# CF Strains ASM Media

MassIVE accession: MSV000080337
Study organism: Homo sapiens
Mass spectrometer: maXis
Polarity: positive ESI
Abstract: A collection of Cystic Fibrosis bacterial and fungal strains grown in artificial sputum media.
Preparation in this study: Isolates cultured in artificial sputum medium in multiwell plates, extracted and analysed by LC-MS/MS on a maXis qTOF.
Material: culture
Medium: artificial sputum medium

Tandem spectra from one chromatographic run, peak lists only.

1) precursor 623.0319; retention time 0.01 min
125.9927|14%
287.9507|11%
289.9417|21%
290.9245|7%
331.9556|11%
351.9606|12%
353.9477|8%
354.9384|9%
393.9702|21%
411.9861|8%
413.9765|19%
415.9744|8%
455.9871|25%
457.9860|14%
475.9969|26%
477.9885|46%
478.9861|11%
540.0062|89%
541.0052|13%
542.0167|8%
558.0167|35%
623.0304|100%

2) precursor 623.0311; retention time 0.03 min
254.9252|9%
287.9481|12%
290.0070|11%
290.9270|13%
292.9164|12%
311.9484|10%
331.9576|9%
351.9599|15%
353.9543|13%
393.9725|18%
395.9687|10%
396.9521|8%
413.9777|10%
415.9749|22%
455.9864|37%
475.9935|26%
477.9878|42%
540.0054|96%
541.0067|13%
558.0145|49%
559.0215|9%
623.0299|100%

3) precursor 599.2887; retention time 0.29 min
102.0748|53%
112.8772|22%
114.8741|20%
164.8965|14%
166.1315|13%
184.1378|56%
196.8457|39%
202.0724|28%
212.8186|17%
216.0864|40%
226.0119|14%
298.1544|44%
302.1475|26%
324.1618|16%
336.7207|14%
350.6894|12%
354.7245|13%
365.0419|14%
385.2045|28%
386.2099|25%
412.6745|13%
599.2874|100%

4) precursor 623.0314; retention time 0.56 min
274.9287|11%
289.9438|11%
290.9337|12%
292.9260|9%
329.9569|8%
331.9523|11%
333.9524|8%
351.9568|12%
352.0185|10%
393.9683|23%
413.9767|12%
415.9716|10%
433.9750|8%
455.9875|20%
457.9870|9%
475.9923|32%
477.9893|34%
478.9857|12%
540.0068|100%
541.0059|8%
558.0136|40%
623.0312|85%

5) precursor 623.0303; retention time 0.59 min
227.9599|7%
245.9370|6%
268.9168|6%
289.9469|7%
290.0027|6%
333.9450|7%
352.9440|8%
371.9668|7%
393.9701|15%
394.9570|6%
395.9652|8%
413.9751|18%
415.9731|19%
455.9843|13%
475.9973|19%
477.9889|36%
478.9846|7%
540.0051|96%
541.0069|14%
542.0095|7%
558.0174|21%
623.0300|100%

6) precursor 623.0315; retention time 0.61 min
125.9934|13%
269.9343|9%
287.9542|8%
290.9313|8%
309.9615|9%
311.9497|10%
331.9554|24%
349.9590|9%
352.9407|9%
393.9726|10%
395.9638|8%
413.9724|8%
415.9756|16%
455.9872|25%
457.9826|9%
475.9946|19%
477.9877|41%
540.0037|100%
541.0132|16%
558.0162|30%
559.0200|9%
623.0317|87%

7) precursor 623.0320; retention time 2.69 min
125.9904|8%
204.9749|7%
269.9405|9%
289.9431|13%
290.9241|7%
292.9266|7%
310.9975|9%
373.9546|7%
393.9704|14%
395.9674|8%
413.9716|18%
415.9719|14%
455.9895|22%
457.9826|11%
475.9915|24%
477.9907|41%
540.0056|80%
541.0084|7%
558.0166|29%
559.0211|12%
602.0087|12%
623.0316|100%

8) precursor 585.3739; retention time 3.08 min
102.0918|84%
123.1139|15%
166.1585|29%
183.1543|16%
189.0813|15%
202.1033|54%
213.0899|16%
215.1406|17%
225.1592|16%
228.1339|15%
270.7224|17%
284.1888|23%
285.1910|19%
296.1470|17%
385.2689|40%
391.1705|16%
402.2073|17%
413.1646|23%
416.2110|17%
442.3130|16%
467.2412|18%
585.3738|100%

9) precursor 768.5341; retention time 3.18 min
102.0930|14%
132.1073|13%
151.9671|16%
184.1728|27%
187.1184|17%
227.1263|13%
244.1505|17%
314.0653|15%
357.0815|14%
370.1700|13%
371.1306|14%
385.3336|14%
386.2738|13%
440.2336|13%
444.1462|15%
474.0074|14%
531.6825|19%
584.2197|13%
587.2338|14%
589.2080|21%
711.7103|17%
768.5385|100%

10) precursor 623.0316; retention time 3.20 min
125.9904|7%
184.1707|7%
289.9410|7%
298.2047|10%
329.9586|11%
331.9583|11%
333.9488|10%
349.9688|8%
351.9547|11%
373.9620|10%
393.9741|18%
394.9783|9%
395.9742|8%
415.9718|13%
455.9858|17%
475.9946|27%
477.9899|29%
540.0070|60%
541.0137|12%
558.0131|27%
602.0241|8%
623.0315|100%

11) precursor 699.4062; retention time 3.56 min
109.1337|14%
115.0363|13%
123.1282|14%
155.0804|14%
162.0762|15%
202.1100|34%
216.1226|52%
217.1251|14%
218.1310|16%
253.0990|17%
284.1888|35%
285.1831|26%
298.2072|21%
354.2214|16%
430.8170|15%
481.1146|15%
485.2861|30%
486.3040|14%
487.2906|17%
502.2132|14%
553.2243|14%
699.4017|100%

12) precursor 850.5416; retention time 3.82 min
123.1219|25%
163.0701|13%
166.1637|13%
189.0841|14%
225.1236|14%
284.1545|12%
348.2050|14%
358.1267|12%
364.0457|15%
401.0166|12%
463.2454|12%
474.0639|12%
498.3582|14%
567.3619|17%
575.0523|13%
653.3005|14%
669.4650|12%
683.0240|13%
713.9609|13%
768.4706|34%
769.4609|19%
850.5452|100%

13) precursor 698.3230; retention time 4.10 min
57.9130|13%
101.0710|13%
212.0987|39%
215.1493|19%
217.0809|13%
229.1552|100%
280.1807|14%
295.2446|13%
344.2027|13%
398.1592|17%
401.4583|14%
440.2563|34%
462.2360|16%
464.2424|15%
490.2128|14%
504.2104|14%
535.0703|19%
546.7577|14%
567.3155|16%
622.2626|16%
632.8295|15%
698.3195|21%

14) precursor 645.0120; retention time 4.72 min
102.0647|70%
129.1019|100%
157.0197|70%
164.0284|62%
167.0900|71%
184.0800|82%
258.1554|65%
279.7153|87%
306.9269|67%
313.0552|94%
337.1110|68%
427.2676|61%
431.3782|73%
481.1275|59%
485.2042|75%
486.9968|75%
496.9037|81%
513.8622|63%
524.0875|80%
532.8384|76%
630.3621|63%
645.0078|76%

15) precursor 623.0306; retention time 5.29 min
246.9207|8%
290.9305|8%
331.9509|12%
349.9559|10%
351.9600|16%
353.9572|8%
373.9591|9%
393.9752|12%
394.0330|10%
395.9620|8%
413.9836|17%
415.9738|18%
416.9525|8%
455.9834|19%
457.0036|10%
457.9831|11%
475.9919|37%
477.9898|33%
478.9873|11%
540.0049|100%
558.0151|53%
623.0309|97%

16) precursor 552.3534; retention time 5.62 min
98.9766|11%
120.0794|11%
123.1201|13%
203.0182|10%
225.1028|15%
239.8461|13%
257.0197|11%
276.2321|11%
280.1977|11%
329.9377|12%
331.2425|13%
338.2330|100%
339.2405|15%
341.0424|10%
382.2029|14%
409.1641|31%
443.0202|18%
443.1446|13%
444.1381|14%
461.1047|15%
463.0922|22%
552.3547|13%

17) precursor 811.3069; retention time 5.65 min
143.1236|6%
247.9735|6%
269.1550|4%
288.1730|5%
297.1848|5%
342.1703|5%
356.8677|5%
404.1198|6%
409.1609|10%
424.1343|5%
425.1321|100%
425.2363|8%
426.1388|26%
427.1411|13%
428.1388|7%
428.7524|5%
437.0573|6%
454.8130|6%
471.8506|5%
586.8513|5%
627.1424|5%
721.2458|5%

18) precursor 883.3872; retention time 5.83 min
84.0911|14%
233.1150|12%
241.1038|11%
257.1184|13%
258.1139|11%
272.9743|19%
280.1311|12%
297.1265|16%
326.7068|12%
419.2374|20%
435.9359|10%
453.1909|100%
454.1964|20%
455.1883|13%
465.9234|12%
606.5504|15%
650.9808|14%
685.1349|11%
723.2009|13%
755.9537|11%
806.9594|11%
811.1039|11%

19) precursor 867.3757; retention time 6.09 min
437.1910|13%
439.1901|4%
453.1665|100%
454.1703|43%
455.1672|7%

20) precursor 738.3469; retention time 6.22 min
83.0970|10%
164.0083|9%
164.9235|9%
184.0744|9%
185.0849|7%
219.1129|7%
264.8806|9%
323.1705|8%
324.1393|13%
371.2346|7%
437.1953|100%
437.2531|9%
438.1976|18%
441.1900|7%
493.8869|7%
523.2966|7%
572.4084|8%
574.1647|7%
586.1874|7%
596.2943|8%
644.0051|16%
682.4743|8%

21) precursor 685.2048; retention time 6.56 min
174.1392|9%
202.1071|12%
263.0942|12%
282.2721|20%
322.2631|11%
347.1931|11%
351.1676|10%
351.2478|11%
354.0966|100%
355.0994|46%
355.2585|10%
355.2959|13%
356.1075|28%
358.1418|12%
371.1589|11%
372.1271|10%
395.1231|12%
408.1337|10%
408.9895|12%
417.1829|10%
476.2782|11%
498.2637|15%

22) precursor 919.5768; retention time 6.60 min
149.1330|23%
184.0683|22%
252.0533|23%
282.2732|38%
283.2820|31%
283.3175|23%
283.9335|25%
313.2730|100%
314.2769|57%
325.2748|35%
326.2830|36%
328.2213|26%
448.3506|22%
449.2848|22%
454.2929|29%
459.2283|25%
466.2920|51%
476.2671|23%
518.3217|28%
552.4998|23%
858.4096|30%
875.5797|22%

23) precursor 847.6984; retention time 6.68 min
118.0837|13%
159.0990|14%
175.1323|11%
184.0718|33%
187.0967|11%
270.1113|12%
308.9501|14%
337.0635|11%
343.2153|10%
466.3524|11%
498.2542|13%
514.2228|10%
544.3855|11%
638.9002|12%
661.6224|10%
662.6044|11%
681.0252|10%
742.0320|10%
807.0552|11%
807.9828|18%
813.4492|11%
847.6951|100%

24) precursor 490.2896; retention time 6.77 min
131.0007|14%
139.1117|22%
155.0162|13%
176.9908|16%
179.0287|16%
195.0009|24%
203.1373|17%
208.0080|10%
239.2463|12%
253.2383|11%
297.0410|12%
312.9429|14%
313.2704|20%
329.1801|12%
338.1706|18%
366.3025|12%
415.2168|30%
419.1995|12%
433.2350|100%
434.2267|75%
435.2304|13%
488.3317|11%

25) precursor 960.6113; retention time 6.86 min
216.0896|6%
217.0667|7%
308.2855|9%
313.2771|5%
339.2895|34%
339.3414|7%
340.2941|13%
415.1840|6%
419.2655|6%
433.2526|5%
436.2601|6%
441.7955|6%
454.3047|7%
462.2979|27%
463.2060|7%
463.2991|7%
480.3079|100%
480.3663|11%
481.3111|37%
482.3126|8%
482.5199|5%
534.2118|6%

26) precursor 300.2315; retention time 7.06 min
95.0832|11%
107.0504|9%
113.0028|10%
125.0794|10%
149.0771|10%
159.0673|83%
160.0722|9%
172.0750|23%
173.0836|11%
177.0461|12%
184.0750|35%
185.0819|20%
186.0798|11%
187.0939|9%
198.1000|12%
199.1085|10%
214.1214|9%
214.9424|11%
243.1730|12%
244.9618|9%
298.2211|9%
300.2300|100%

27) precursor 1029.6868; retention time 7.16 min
184.0733|37%
185.0753|6%
536.3708|100%
537.3734|37%
538.3826|13%
558.3513|8%

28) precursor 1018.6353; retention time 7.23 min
170.0565|8%
184.0743|4%
198.0524|5%
353.3026|27%
354.3096|4%
433.2691|6%
473.2660|6%
476.3140|12%
477.3214|7%
494.3249|100%
495.3261|11%
496.3290|11%
509.3417|5%
516.3096|9%
517.3008|4%
517.3692|4%
530.3176|6%
536.3718|27%
537.3740|8%
558.3513|5%
559.3499|5%

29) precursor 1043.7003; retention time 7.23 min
48.9304|4%
184.0741|18%
353.3011|10%
494.3309|5%
516.3070|19%
517.3088|18%
522.3548|4%
536.3714|100%
537.2983|4%
537.3741|49%
538.2834|5%
538.3755|7%
542.3557|4%
547.3003|9%
548.3006|6%
558.3592|25%
559.3481|5%
560.4052|4%

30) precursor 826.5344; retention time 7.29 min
86.0934|15%
104.1072|14%
125.0995|10%
184.0715|29%
186.0731|12%
204.0902|12%
205.0853|15%
265.2557|9%
311.8254|15%
353.3054|15%
473.2632|14%
499.2728|11%
503.3141|10%
508.3347|11%
532.3384|21%
536.3698|10%
544.3207|12%
552.3222|15%
558.3497|100%
559.3564|11%
587.3762|12%
636.6112|15%
